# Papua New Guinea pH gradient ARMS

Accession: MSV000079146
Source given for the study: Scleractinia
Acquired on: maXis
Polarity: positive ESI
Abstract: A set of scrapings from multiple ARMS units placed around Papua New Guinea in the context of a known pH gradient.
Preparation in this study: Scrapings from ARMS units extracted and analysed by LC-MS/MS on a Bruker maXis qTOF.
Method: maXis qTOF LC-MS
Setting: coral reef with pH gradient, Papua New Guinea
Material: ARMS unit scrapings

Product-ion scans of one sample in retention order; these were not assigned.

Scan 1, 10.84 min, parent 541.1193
Peak m/z: 64.0346; 135.0067; 158.9623; 200.9504; 221.9690; 226.9526; 239.9587; 267.0479; 270.9780; 273.1774; 403.0567; 413.3420; 471.5448; 541.1191
norm. int.: 7; 8; 17; 60; 7; 18; 7; 10; 8; 7; 8; 8; 8; 100

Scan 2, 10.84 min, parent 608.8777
Peak m/z: 158.9619; 200.9500; 226.9455; 265.9651; 294.9367; 336.9253; 362.9253; 393.2797; 404.9095; 430.9188; 472.8825; 515.8945; 574.3485; 606.8884
norm. int.: 14; 100; 61; 25; 27; 83; 20; 15; 36; 20; 23; 19; 17; 16

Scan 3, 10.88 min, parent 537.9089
Peak m/z: 129.9877; 158.9639; 197.9724; 200.9519; 205.1194; 221.9631; 226.9504; 228.9530; 234.0766; 235.2046; 306.1771; 536.3099; 536.3450; 536.3596
norm. int.: 45; 52; 29; 100; 16; 16; 56; 17; 19; 23; 23; 17; 19; 21

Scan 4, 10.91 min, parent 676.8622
Peak m/z: 159.9608; 200.9541; 226.9496; 265.9590; 294.9351; 336.9261; 404.9125; 451.1058; 472.9060; 515.8899; 606.9167; 609.8867; 624.8249; 629.4699
norm. int.: 30; 25; 53; 37; 27; 100; 52; 16; 16; 19; 17; 16; 20; 16

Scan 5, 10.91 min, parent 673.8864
Peak m/z: 158.9645; 197.9706; 200.9496; 203.0636; 216.9163; 218.9111; 226.9502; 265.9598; 294.9420; 336.9257; 362.9324; 404.9210; 447.9369; 611.3374
norm. int.: 14; 31; 100; 14; 16; 14; 51; 47; 26; 56; 20; 19; 16; 16

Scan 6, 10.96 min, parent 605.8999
Peak m/z: 90.9811; 129.9861; 158.9607; 200.9500; 226.9535; 265.9632; 298.9152; 321.2317; 323.9591; 378.9146; 415.9417; 499.3535; 584.7237; 603.3858
norm. int.: 19; 17; 54; 100; 36; 58; 27; 16; 17; 21; 16; 18; 17; 21

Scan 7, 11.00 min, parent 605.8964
Peak m/z: 129.9879; 158.9630; 174.9496; 200.9537; 226.9504; 227.9888; 233.9228; 264.9695; 265.9628; 266.9607; 298.9164; 336.9342; 434.8944; 603.4692
norm. int.: 24; 27; 15; 100; 52; 17; 17; 15; 69; 24; 15; 29; 15; 19

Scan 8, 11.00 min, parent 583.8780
Peak m/z: 106.9492; 107.9659; 120.9838; 129.9912; 158.9617; 174.9378; 200.9545; 217.1172; 226.9504; 227.9595; 243.9431; 265.9606; 294.9451; 382.2007
norm. int.: 19; 18; 16; 16; 62; 16; 37; 17; 100; 19; 18; 32; 16; 16

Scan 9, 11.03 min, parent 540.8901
Peak m/z: 129.9859; 132.9897; 135.0031; 158.9606; 197.0802; 197.9713; 200.9514; 227.9496; 235.1325; 242.9385; 330.8814; 336.9328; 437.8498; 447.1353
norm. int.: 28; 13; 24; 37; 12; 13; 100; 13; 16; 16; 14; 12; 12; 13

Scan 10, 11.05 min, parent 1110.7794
Peak m/z: 226.9532; 242.9261; 265.9565; 362.9356; 430.9832; 566.8951; 605.9239; 634.8791; 702.8718; 770.8590; 770.9388; 771.8635; 838.8453; 977.8524
norm. int.: 100; 19; 18; 26; 14; 36; 16; 25; 42; 24; 18; 22; 49; 17

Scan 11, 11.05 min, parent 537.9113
Peak m/z: 129.9892; 158.9679; 197.9742; 198.0044; 198.9521; 200.9498; 226.9573; 230.9292; 265.9273; 265.9636; 269.0749; 362.9238; 376.1800; 420.2343
norm. int.: 56; 20; 36; 19; 19; 100; 24; 17; 17; 54; 16; 17; 17; 18

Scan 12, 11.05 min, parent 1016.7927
Peak m/z: 135.0548; 226.9524; 227.9598; 242.9213; 265.9644; 310.9243; 430.9278; 540.8834; 566.8748; 676.8562; 746.8835; 812.8553; 880.8342; 882.8588
norm. int.: 24; 100; 25; 23; 32; 24; 74; 24; 29; 26; 28; 39; 33; 24

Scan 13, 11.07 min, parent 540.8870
Peak m/z: 106.9517; 129.9862; 130.9898; 135.0061; 158.9654; 200.9529; 201.9472; 202.9921; 226.9503; 242.9259; 265.9593; 268.9391; 271.0044; 298.9063
norm. int.: 12; 34; 27; 12; 20; 100; 15; 16; 32; 13; 32; 14; 13; 12

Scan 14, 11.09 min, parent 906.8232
Peak m/z: 158.9626; 226.9523; 227.9534; 362.9298; 363.9308; 364.9409; 430.9189; 431.0279; 498.8012; 498.9106; 499.9036; 566.8943; 634.8821; 702.8741
norm. int.: 24; 56; 8; 65; 12; 9; 100; 8; 9; 60; 9; 39; 10; 13

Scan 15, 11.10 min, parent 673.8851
Peak m/z: 120.9907; 129.9855; 158.9666; 200.9530; 226.9540; 228.9581; 249.9503; 265.9649; 294.9460; 301.2133; 336.9279; 379.9314; 404.8453; 404.9205
norm. int.: 17; 14; 28; 76; 100; 16; 16; 83; 19; 14; 37; 14; 13; 25

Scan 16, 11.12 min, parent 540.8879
Peak m/z: 129.9871; 130.9935; 135.0032; 158.9666; 159.9715; 197.9760; 200.9520; 226.9486; 243.9393; 270.9796; 309.1664; 403.0871; 436.9377; 507.3377
norm. int.: 40; 18; 30; 23; 23; 19; 100; 28; 17; 18; 16; 15; 17; 17

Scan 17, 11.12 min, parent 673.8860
Peak m/z: 121.0908; 158.9653; 197.9759; 200.9518; 219.1065; 225.1125; 226.9520; 265.9621; 294.9414; 336.9344; 362.9242; 430.9083; 447.3661; 639.3879
norm. int.: 17; 41; 26; 53; 17; 17; 100; 78; 17; 38; 22; 29; 20; 18

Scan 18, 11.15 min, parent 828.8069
Peak m/z: 158.9628; 226.9507; 294.9346; 352.8975; 353.1032; 420.8874; 422.8874; 430.9110; 441.9384; 472.9128; 488.8623; 534.3080; 826.6298; 826.6741
norm. int.: 32; 100; 26; 48; 18; 60; 33; 42; 19; 17; 17; 17; 31; 19

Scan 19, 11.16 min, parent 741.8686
Peak m/z: 149.0170; 197.9774; 200.9505; 226.9509; 259.9163; 265.9612; 336.9229; 362.9211; 379.9263; 382.3041; 404.9085; 430.9154; 469.1251; 502.8773
norm. int.: 19; 18; 42; 100; 18; 68; 80; 20; 21; 27; 24; 29; 19; 18

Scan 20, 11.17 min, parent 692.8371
Peak m/z: 200.9512; 216.9206; 218.9185; 226.9521; 235.1257; 284.9146; 294.1071; 336.9280; 336.9347; 337.9234; 352.8954; 353.2570; 430.9113; 605.9380
norm. int.: 39; 17; 15; 100; 16; 23; 13; 13; 12; 13; 41; 17; 14; 12

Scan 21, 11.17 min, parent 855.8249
Peak m/z: 129.9861; 226.9509; 265.9655; 362.9235; 379.9247; 430.9113; 446.8940; 498.8847; 498.9199; 515.8896; 568.8932; 584.9449; 673.8805; 786.8491
norm. int.: 19; 100; 19; 43; 21; 58; 21; 25; 30; 33; 20; 19; 19; 19

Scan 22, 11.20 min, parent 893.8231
Peak m/z: 158.9609; 226.9513; 257.1195; 265.9606; 268.9648; 271.0741; 363.9390; 398.0634; 401.9443; 430.9225; 469.9304; 624.8549; 692.8334; 702.8564
norm. int.: 21; 100; 16; 31; 21; 24; 25; 18; 16; 20; 23; 27; 29; 16

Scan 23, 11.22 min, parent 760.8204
Peak m/z: 174.9565; 216.9186; 226.9527; 242.9254; 261.1370; 265.9593; 352.8973; 354.8925; 362.9243; 420.8842; 430.9096; 431.9190; 434.8884; 632.2558
norm. int.: 20; 42; 100; 23; 20; 31; 40; 23; 30; 21; 34; 19; 19; 21

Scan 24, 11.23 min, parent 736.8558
Peak m/z: 158.9631; 226.9506; 228.9575; 362.9258; 363.9393; 430.9141; 496.3373; 498.8971; 499.9149; 566.8859; 634.8044; 634.8744; 669.3131; 702.8625
norm. int.: 32; 100; 24; 55; 13; 57; 12; 15; 20; 30; 11; 25; 13; 13

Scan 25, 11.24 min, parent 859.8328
Peak m/z: 197.9799; 226.9502; 265.9636; 269.1309; 294.9417; 362.9210; 379.9193; 401.9318; 430.9206; 432.8937; 566.8787; 609.8724; 702.8580; 773.1359
norm. int.: 15; 100; 15; 16; 17; 24; 20; 28; 30; 15; 24; 17; 21; 16

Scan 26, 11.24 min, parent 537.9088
Peak m/z: 129.9860; 132.9913; 158.9620; 164.0900; 197.9784; 200.9489; 226.9499; 230.9630; 264.2622; 265.9548; 267.0649; 302.1162; 471.3430; 535.3251
norm. int.: 100; 16; 63; 21; 32; 82; 51; 16; 18; 24; 16; 17; 17; 27

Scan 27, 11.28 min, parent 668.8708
Peak m/z: 158.9650; 218.9178; 226.9527; 226.9804; 294.9427; 311.2905; 362.9246; 394.8750; 430.9147; 488.8914; 498.9048; 530.0305; 566.8870; 634.8804
norm. int.: 33; 15; 100; 16; 26; 30; 39; 13; 47; 14; 30; 13; 35; 17

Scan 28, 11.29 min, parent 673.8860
Peak m/z: 90.9774; 129.9877; 158.9637; 200.9521; 216.9268; 226.9493; 253.1051; 265.9631; 303.1177; 311.9545; 336.9284; 362.9266; 400.9361; 498.9093
norm. int.: 24; 18; 65; 96; 16; 100; 23; 64; 19; 25; 25; 25; 18; 20

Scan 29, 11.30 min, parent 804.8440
Peak m/z: 158.9626; 226.9501; 291.2265; 356.9246; 362.9205; 430.9102; 431.9506; 498.8932; 498.9318; 566.8916; 634.8891; 647.5547; 772.8712; 802.3996
norm. int.: 67; 100; 21; 17; 36; 67; 18; 36; 24; 48; 26; 17; 18; 20

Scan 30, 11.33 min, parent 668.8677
Peak m/z: 158.9625; 226.9491; 227.9528; 291.1241; 299.3344; 333.1316; 362.9257; 430.9123; 431.9151; 432.9281; 465.1585; 498.8985; 566.8896; 642.9279
norm. int.: 34; 100; 19; 14; 17; 14; 27; 49; 34; 16; 13; 50; 42; 14

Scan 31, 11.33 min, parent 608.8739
Peak m/z: 158.9601; 200.9517; 226.9469; 227.9452; 242.9227; 265.9671; 336.9258; 337.9243; 362.9242; 378.8889; 401.9322; 404.9164; 472.9070; 515.9065
norm. int.: 34; 100; 48; 14; 20; 38; 57; 21; 19; 16; 16; 28; 20; 14

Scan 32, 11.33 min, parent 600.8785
Peak m/z: 158.9617; 226.9494; 243.9309; 244.9390; 263.1245; 294.9417; 362.9264; 363.9328; 399.2110; 430.9108; 529.3737; 557.5566; 599.2291; 599.2681
norm. int.: 37; 100; 9; 8; 8; 9; 23; 9; 8; 10; 9; 9; 8; 8

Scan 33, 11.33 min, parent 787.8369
Peak m/z: 129.9904; 158.9645; 198.9526; 221.9813; 226.9512; 242.9242; 362.9235; 363.9252; 378.8981; 430.9198; 472.9044; 498.9099; 540.8900; 732.8792
norm. int.: 15; 27; 17; 14; 100; 22; 35; 21; 16; 21; 22; 22; 14; 17

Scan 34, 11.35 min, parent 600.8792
Peak m/z: 158.9720; 159.9798; 200.9591; 226.9623; 227.9640; 249.1287; 294.9554; 362.9455; 401.9539; 412.9331; 430.9386; 498.9234; 531.6724; 566.9226
norm. int.: 23; 9; 9; 100; 17; 9; 18; 34; 11; 10; 36; 12; 11; 14

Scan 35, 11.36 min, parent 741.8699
Peak m/z: 158.9687; 200.9604; 226.9632; 242.9353; 265.9751; 336.9460; 362.9465; 401.9599; 404.9346; 405.0203; 430.9314; 469.9531; 499.9406; 566.9127
norm. int.: 27; 24; 100; 17; 51; 33; 32; 19; 28; 17; 20; 21; 17; 27

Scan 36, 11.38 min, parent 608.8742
Peak m/z: 130.0146; 158.9878; 200.9845; 226.9882; 266.0058; 269.0032; 334.0059; 336.9830; 362.9901; 404.9894; 430.9858; 447.9766; 472.9828; 583.9694
norm. int.: 18; 27; 56; 68; 38; 23; 14; 100; 15; 34; 20; 24; 27; 15

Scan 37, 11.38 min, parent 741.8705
Peak m/z: 127.9892; 226.9886; 266.0052; 295.9887; 307.0652; 308.0146; 334.0120; 336.9801; 362.9819; 366.9661; 378.9893; 402.0077; 438.9259; 470.0103
norm. int.: 15; 100; 50; 15; 16; 15; 21; 59; 24; 18; 16; 34; 17; 15

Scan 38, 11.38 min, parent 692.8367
Peak m/z: 130.0124; 158.9914; 200.9847; 218.9589; 226.9874; 266.0120; 294.9866; 300.2155; 336.9843; 352.9731; 421.9733; 430.9898; 472.9860; 532.0447
norm. int.: 11; 31; 23; 12; 100; 20; 14; 11; 19; 22; 12; 11; 13; 12

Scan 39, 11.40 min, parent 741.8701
Peak m/z: 174.9517; 200.9727; 226.9750; 229.9882; 265.9910; 268.9710; 294.9700; 336.9627; 362.9682; 401.9762; 404.9645; 430.9613; 576.9982; 607.4449
norm. int.: 20; 40; 100; 38; 77; 19; 21; 80; 36; 22; 35; 23; 19; 19

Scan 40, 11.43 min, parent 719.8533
Peak m/z: 158.9627; 200.9517; 216.9188; 226.9526; 227.9507; 294.9388; 362.9269; 378.9076; 380.8756; 381.0154; 393.3112; 446.8920; 560.8215; 718.1897
norm. int.: 14; 18; 15; 100; 13; 19; 20; 24; 14; 16; 14; 13; 13; 13

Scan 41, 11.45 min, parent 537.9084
Peak m/z: 129.9860; 158.9620; 197.9752; 200.9525; 226.9530; 232.9035; 265.9564; 265.9870; 271.1630; 366.9016; 367.1265; 402.1884; 517.3967; 524.9797
norm. int.: 100; 49; 46; 73; 64; 16; 29; 17; 16; 16; 19; 17; 22; 23

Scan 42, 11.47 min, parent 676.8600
Peak m/z: 135.0052; 200.9530; 226.9502; 265.9561; 270.9725; 333.0057; 333.9543; 336.9248; 362.9210; 404.9136; 472.9044; 529.5314; 540.8820; 558.8800
norm. int.: 16; 27; 87; 55; 25; 20; 15; 84; 26; 100; 29; 16; 16; 15

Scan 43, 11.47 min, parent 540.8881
Peak m/z: 135.0006; 158.9609; 184.8863; 200.9514; 204.0327; 216.9230; 226.9509; 242.9257; 243.9442; 256.3068; 265.9675; 289.1388; 336.9323; 470.2692
norm. int.: 15; 28; 10; 100; 12; 13; 55; 12; 11; 13; 11; 12; 13; 11

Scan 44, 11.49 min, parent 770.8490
Peak m/z: 158.9659; 226.9503; 227.9546; 294.9360; 362.9280; 363.9315; 430.9145; 431.9121; 432.9179; 498.9059; 566.8966; 634.8595; 634.8939; 770.8431
norm. int.: 11; 100; 10; 13; 59; 5; 54; 4; 5; 4; 7; 4; 4; 4

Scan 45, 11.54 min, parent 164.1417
Peak m/z: 107.0721; 108.0774; 117.0556; 117.0793; 118.0652; 120.0807; 121.0838; 134.0964; 135.1032; 136.1067; 147.0990; 148.1134; 149.0800; 149.1171
norm. int.: 7; 7; 10; 8; 10; 23; 10; 53; 100; 8; 10; 14; 8; 32

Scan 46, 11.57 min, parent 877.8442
Peak m/z: 129.9883; 200.9517; 226.9503; 227.9755; 228.9442; 336.9271; 362.9286; 401.9452; 430.9146; 469.9211; 472.9063; 540.9149; 608.8803; 789.8601
norm. int.: 25; 40; 100; 23; 25; 53; 71; 40; 50; 68; 74; 50; 32; 24

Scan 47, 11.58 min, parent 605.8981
Peak m/z: 106.9340; 129.9640; 139.0528; 158.9365; 200.9160; 218.8819; 226.9106; 264.8958; 265.9140; 266.9292; 336.8564; 352.8358; 470.2287; 497.1332
norm. int.: 16; 48; 14; 13; 70; 26; 100; 17; 39; 14; 27; 13; 14; 14

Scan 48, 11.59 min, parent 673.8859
Peak m/z: 129.9662; 158.9338; 176.0011; 197.9425; 200.9176; 201.9219; 226.9131; 232.0672; 242.8825; 265.9154; 336.8658; 337.8758; 362.8613; 434.8117
norm. int.: 17; 30; 19; 18; 74; 21; 80; 16; 30; 100; 32; 21; 20; 16

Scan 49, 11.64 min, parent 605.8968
Peak m/z: 74.8982; 129.9856; 158.9646; 167.0056; 197.9694; 200.9485; 226.9478; 265.9601; 268.9398; 298.9300; 336.9284; 351.2186; 430.9193; 603.4423
norm. int.: 15; 16; 32; 13; 35; 100; 47; 53; 13; 14; 15; 13; 13; 14

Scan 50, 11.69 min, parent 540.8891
Peak m/z: 129.9951; 135.0010; 158.9623; 159.9607; 197.9690; 200.9496; 226.9522; 243.9369; 256.9593; 265.9590; 295.0558; 298.9279; 311.1452; 388.8840
norm. int.: 17; 12; 11; 13; 13; 100; 26; 11; 12; 14; 11; 13; 13; 13

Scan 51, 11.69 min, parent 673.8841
Peak m/z: 132.0862; 158.9603; 197.9740; 200.9499; 225.0129; 226.9493; 265.9606; 336.9275; 393.3032; 404.9089; 430.9165; 490.8848; 538.4231; 671.3629
norm. int.: 14; 24; 13; 50; 18; 100; 54; 25; 25; 13; 25; 13; 13; 19

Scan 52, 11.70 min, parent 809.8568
Peak m/z: 150.1258; 200.9520; 226.9532; 294.9357; 362.9255; 391.9394; 402.9413; 404.9141; 430.9119; 437.1754; 467.3455; 469.9284; 540.9058; 640.7997
norm. int.: 35; 18; 100; 20; 92; 23; 24; 29; 21; 28; 20; 40; 21; 19

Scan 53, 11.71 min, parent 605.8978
Peak m/z: 129.9877; 158.9623; 197.9746; 200.9513; 218.9257; 226.9496; 227.9502; 242.9204; 265.9629; 310.9346; 311.9320; 336.9228; 362.9271; 400.9447
norm. int.: 35; 31; 22; 100; 17; 65; 20; 17; 63; 17; 21; 19; 18; 16

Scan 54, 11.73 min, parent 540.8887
Peak m/z: 158.9662; 197.9752; 200.9512; 202.9537; 226.9504; 265.9543; 268.9397; 270.9763; 283.2767; 336.9330; 338.9368; 379.9343; 404.9107; 538.3649
norm. int.: 20; 16; 100; 12; 48; 31; 29; 12; 12; 34; 11; 15; 12; 12

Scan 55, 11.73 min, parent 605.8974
Peak m/z: 158.9619; 197.9717; 200.9518; 226.9496; 244.9740; 265.9622; 301.8886; 336.0813; 336.9234; 336.9904; 383.1453; 393.2895; 400.2984; 589.3964
norm. int.: 21; 29; 43; 100; 14; 46; 12; 15; 15; 12; 13; 13; 12; 12

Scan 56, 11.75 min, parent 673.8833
Peak m/z: 158.9622; 200.9493; 226.9510; 242.9205; 243.9352; 265.9582; 284.2504; 294.9352; 336.9208; 362.9277; 392.9316; 394.2188; 404.9304; 472.8932
norm. int.: 34; 48; 100; 25; 25; 43; 17; 32; 38; 28; 18; 22; 25; 22

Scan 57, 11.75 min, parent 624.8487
Peak m/z: 158.9632; 216.9207; 217.0826; 218.9221; 219.9126; 226.9482; 227.9533; 265.9720; 269.2439; 294.9044; 362.9221; 366.8959; 430.9270; 434.8851
norm. int.: 20; 60; 18; 23; 19; 100; 23; 17; 19; 18; 18; 17; 21; 19

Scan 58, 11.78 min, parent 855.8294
Peak m/z: 158.9583; 226.9489; 243.9338; 265.9557; 362.9197; 379.9153; 430.9081; 431.9200; 446.8932; 470.9197; 498.9060; 540.8934; 566.9003; 741.8741
norm. int.: 27; 100; 23; 23; 33; 31; 67; 27; 22; 26; 29; 42; 22; 22

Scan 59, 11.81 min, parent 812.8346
Peak m/z: 135.1062; 150.1268; 151.1299; 226.9467; 362.9293; 402.8928; 404.9264; 430.9099; 469.9260; 540.8932; 566.8989; 608.8804; 636.8954; 719.8280
norm. int.: 19; 100; 18; 62; 17; 18; 19; 35; 31; 56; 21; 33; 19; 17

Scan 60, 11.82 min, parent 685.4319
Peak m/z: 113.0931; 158.9594; 226.9491; 238.9793; 258.9151; 294.9327; 317.1059; 354.9199; 356.2919; 362.9223; 378.8857; 414.9580; 430.9131; 685.4323
norm. int.: 6; 5; 21; 5; 6; 6; 5; 7; 6; 10; 6; 5; 8; 100

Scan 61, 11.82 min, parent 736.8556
Peak m/z: 158.9636; 200.9475; 226.9507; 231.0683; 294.9438; 362.9268; 427.0943; 430.9126; 498.9091; 566.8949; 634.8726; 635.8739; 702.8643; 703.8693
norm. int.: 31; 15; 100; 18; 20; 56; 16; 56; 41; 33; 17; 16; 26; 16

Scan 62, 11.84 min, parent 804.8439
Peak m/z: 106.9545; 158.9626; 226.9489; 227.9521; 243.9335; 362.9231; 430.9137; 434.1481; 447.9235; 498.8957; 566.8897; 636.8804; 668.8738; 770.8516
norm. int.: 13; 30; 100; 12; 13; 84; 52; 14; 14; 40; 24; 15; 13; 24

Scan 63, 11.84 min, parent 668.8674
Peak m/z: 158.9603; 226.9504; 227.9512; 294.9373; 309.1960; 362.9232; 430.9141; 431.9359; 432.9008; 469.9127; 498.9026; 566.8955; 634.8721; 642.1498
norm. int.: 24; 100; 11; 22; 10; 61; 39; 11; 9; 11; 26; 21; 13; 12

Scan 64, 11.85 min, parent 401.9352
Peak m/z: 121.0594; 129.9334; 129.9855; 130.1467; 130.9881; 197.9766; 200.9475; 226.9543; 239.8478; 244.1014; 265.9606; 283.2553; 313.2829; 386.2310
norm. int.: 19; 7; 100; 8; 9; 12; 14; 14; 10; 12; 12; 16; 12; 14

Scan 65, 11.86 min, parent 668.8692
Peak m/z: 158.9655; 226.9496; 294.9338; 362.9263; 363.9473; 430.9123; 432.9159; 487.9080; 498.8972; 533.4512; 566.8875; 608.4120; 634.8657; 635.8826
norm. int.: 28; 95; 23; 77; 17; 100; 16; 18; 38; 17; 31; 18; 16; 21

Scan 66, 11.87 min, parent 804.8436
Peak m/z: 158.9621; 226.9497; 270.9748; 294.9411; 362.9250; 430.9112; 460.8966; 498.9034; 500.9135; 515.9101; 566.8895; 634.8626; 770.8391; 801.4965
norm. int.: 15; 100; 12; 22; 29; 58; 12; 12; 12; 12; 29; 25; 14; 14

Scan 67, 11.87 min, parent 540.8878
Peak m/z: 158.9642; 200.9498; 221.9631; 226.9478; 253.1734; 265.9561; 270.9794; 336.9247; 337.9247; 338.0492; 404.8527; 406.0830; 444.8792; 471.2899
norm. int.: 35; 100; 14; 57; 14; 39; 15; 36; 17; 15; 17; 16; 14; 21

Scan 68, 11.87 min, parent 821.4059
Peak m/z: 158.9620; 226.9473; 265.9531; 270.9715; 271.9716; 315.1597; 338.0601; 362.9223; 401.9268; 430.9059; 472.9029; 608.8687; 685.4379; 686.4323
norm. int.: 22; 45; 12; 13; 13; 13; 12; 21; 12; 13; 15; 14; 100; 41

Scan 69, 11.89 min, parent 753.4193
Peak m/z: 226.9471; 239.9588; 265.9596; 336.9170; 344.9856; 362.9210; 404.9289; 498.9067; 685.4365; 686.4389; 687.4468; 710.3967; 711.3797; 727.4593
norm. int.: 36; 8; 16; 9; 9; 18; 11; 11; 100; 43; 19; 9; 18; 10

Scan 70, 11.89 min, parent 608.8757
Peak m/z: 129.9851; 158.9659; 200.9505; 226.9478; 243.9429; 265.9609; 266.9687; 294.9345; 310.9097; 333.1746; 336.9226; 362.9251; 404.9058; 598.9455
norm. int.: 19; 22; 61; 37; 14; 50; 14; 16; 14; 14; 100; 36; 23; 15

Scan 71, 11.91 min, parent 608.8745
Peak m/z: 90.8972; 107.9654; 158.9652; 197.9781; 200.9506; 201.9560; 203.1002; 226.9470; 243.9398; 255.9392; 265.9577; 268.9427; 336.9302; 406.9137
norm. int.: 16; 13; 14; 24; 100; 14; 17; 48; 13; 13; 39; 23; 18; 13

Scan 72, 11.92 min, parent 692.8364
Peak m/z: 90.9807; 158.9601; 200.9487; 216.9257; 226.9500; 230.9250; 239.9650; 242.9151; 265.9673; 284.9984; 312.0161; 352.8990; 434.8961; 570.8627
norm. int.: 13; 13; 20; 39; 100; 11; 11; 22; 14; 12; 13; 22; 16; 12

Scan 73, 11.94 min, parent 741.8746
Peak m/z: 158.9628; 200.9500; 226.9501; 265.9612; 336.9187; 362.9226; 401.9452; 404.9083; 406.9097; 423.8719; 430.9206; 447.8900; 469.9144; 676.8810
norm. int.: 31; 28; 100; 73; 48; 29; 20; 19; 18; 19; 19; 31; 26; 19

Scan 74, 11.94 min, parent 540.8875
Peak m/z: 129.9856; 136.0494; 158.9629; 197.9746; 199.9670; 200.9487; 201.9554; 226.9474; 227.9659; 243.9397; 299.9161; 366.9034; 404.8368; 538.2564
norm. int.: 11; 14; 12; 10; 10; 100; 10; 39; 12; 15; 12; 21; 10; 10

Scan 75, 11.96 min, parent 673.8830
Peak m/z: 106.9545; 129.9856; 158.9620; 200.9470; 221.9721; 226.9514; 242.9279; 265.9619; 268.9605; 336.9225; 404.9170; 417.3211; 430.2715; 556.8558
norm. int.: 18; 22; 71; 44; 20; 85; 21; 100; 21; 79; 34; 21; 20; 27

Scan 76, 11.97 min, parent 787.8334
Peak m/z: 158.9617; 200.9476; 226.9498; 265.9522; 362.9233; 378.9295; 379.9227; 430.9121; 446.8860; 447.9036; 560.2894; 566.8755; 742.9172; 744.8478
norm. int.: 46; 29; 100; 25; 63; 26; 21; 35; 19; 41; 27; 31; 20; 30

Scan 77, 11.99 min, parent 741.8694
Peak m/z: 158.9662; 159.9665; 200.9496; 226.9510; 265.9607; 294.9341; 336.9250; 362.9352; 401.9402; 410.1842; 430.9098; 447.8774; 469.9207; 634.8959
norm. int.: 25; 18; 23; 100; 61; 27; 55; 52; 53; 19; 35; 19; 21; 24

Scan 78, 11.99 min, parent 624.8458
Peak m/z: 158.9628; 200.9787; 216.9204; 218.9138; 226.9497; 227.9539; 250.9523; 282.9412; 284.9193; 336.9196; 350.0723; 434.8891; 537.9426; 559.5181
norm. int.: 28; 14; 45; 14; 100; 30; 17; 14; 13; 14; 15; 13; 17; 19

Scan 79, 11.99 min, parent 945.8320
Peak m/z: 226.9507; 228.9526; 336.9247; 362.7184; 362.9381; 401.9331; 404.9410; 430.9168; 469.9289; 472.8976; 540.8868; 608.8954; 625.8743; 770.8442
norm. int.: 100; 20; 30; 23; 41; 22; 19; 39; 42; 38; 23; 21; 20; 20

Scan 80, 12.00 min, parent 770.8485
Peak m/z: 158.9631; 226.9494; 227.9503; 228.9505; 294.9371; 362.9253; 363.9369; 430.9112; 430.9688; 431.9060; 498.9039; 566.8885; 634.8790
norm. int.: 7; 100; 4; 4; 9; 54; 4; 29; 4; 5; 11; 5; 6

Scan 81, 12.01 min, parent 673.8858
Peak m/z: 129.9868; 158.9612; 200.9490; 226.9493; 265.9614; 266.9703; 336.9213; 362.9167; 378.9209; 391.2697; 393.3065; 437.8677; 461.9831; 511.9086
norm. int.: 31; 25; 100; 93; 65; 17; 95; 27; 19; 20; 21; 20; 18; 17

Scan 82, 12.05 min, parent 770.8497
Peak m/z: 158.9621; 226.9493; 227.9521; 228.9493; 294.9373; 362.9255; 363.9198; 430.9132; 431.9223; 498.8871; 634.8816
norm. int.: 8; 100; 4; 4; 16; 44; 5; 17; 4; 4; 4

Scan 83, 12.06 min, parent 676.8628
Peak m/z: 200.9499; 226.9477; 242.9214; 265.9616; 333.9599; 336.9264; 339.3899; 362.9244; 368.9879; 401.9327; 404.9073; 430.9049; 470.9207; 472.9075
norm. int.: 19; 100; 21; 47; 25; 83; 19; 47; 18; 18; 54; 34; 23; 29

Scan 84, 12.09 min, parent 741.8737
Peak m/z: 129.9896; 158.9619; 200.9486; 226.9508; 226.9879; 265.9568; 333.9464; 336.9293; 379.9218; 401.9276; 404.9192; 430.9091; 469.9233; 570.9069
norm. int.: 36; 22; 36; 100; 21; 95; 31; 76; 22; 31; 24; 37; 27; 22

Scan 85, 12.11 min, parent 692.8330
Peak m/z: 107.9640; 158.9667; 200.9499; 216.9264; 226.9501; 249.1600; 281.9457; 298.9261; 352.9065; 362.9283; 422.8687; 430.9160; 472.9233; 543.4018
norm. int.: 15; 15; 16; 36; 100; 16; 16; 14; 21; 17; 14; 14; 14; 15

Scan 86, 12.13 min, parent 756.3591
Peak m/z: 158.9808; 170.1867; 218.9394; 226.9706; 294.9637; 333.9907; 430.9580; 498.9431; 566.9310; 608.9595; 634.9465; 676.9312; 686.5165; 712.4536
norm. int.: 18; 14; 14; 100; 14; 12; 23; 14; 26; 14; 15; 20; 19; 12

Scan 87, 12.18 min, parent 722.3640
Peak m/z: 215.0359; 226.9577; 270.9828; 294.9480; 310.9154; 362.9370; 379.9214; 401.9445; 430.9172; 446.9199; 447.9225; 566.9011; 670.1863; 719.4899
norm. int.: 18; 100; 17; 17; 18; 54; 17; 25; 79; 20; 17; 16; 20; 17

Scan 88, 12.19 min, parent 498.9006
Peak m/z: 90.9844; 135.0114; 158.9737; 162.9429; 189.0946; 226.9659; 227.2602; 227.9656; 230.9485; 249.1598; 297.2198; 298.9354; 497.2886
norm. int.: 10; 3; 99; 3; 3; 100; 4; 5; 4; 3; 4; 5; 4

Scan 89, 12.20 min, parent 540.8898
Peak m/z: 129.9953; 130.9767; 135.0097; 140.1492; 155.1179; 158.9728; 197.9902; 200.9637; 201.9614; 226.9594; 270.9967; 278.2326; 341.0100; 538.6241
norm. int.: 43; 16; 20; 18; 16; 100; 20; 81; 26; 20; 17; 23; 19; 38

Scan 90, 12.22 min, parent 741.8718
Peak m/z: 158.9820; 200.9693; 226.9732; 244.9401; 265.9886; 271.0192; 333.9776; 336.9621; 337.0033; 362.9654; 404.9562; 430.9490; 472.9634; 498.9579
norm. int.: 14; 34; 100; 16; 50; 14; 21; 47; 17; 52; 20; 17; 18; 16

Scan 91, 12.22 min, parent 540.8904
Peak m/z: 107.9791; 129.9995; 158.9794; 197.9952; 200.9731; 211.2491; 226.9761; 249.1727; 265.9892; 267.0085; 282.3320; 299.3283; 311.0872; 315.9327
norm. int.: 13; 64; 29; 11; 100; 14; 52; 17; 10; 12; 12; 10; 12; 10
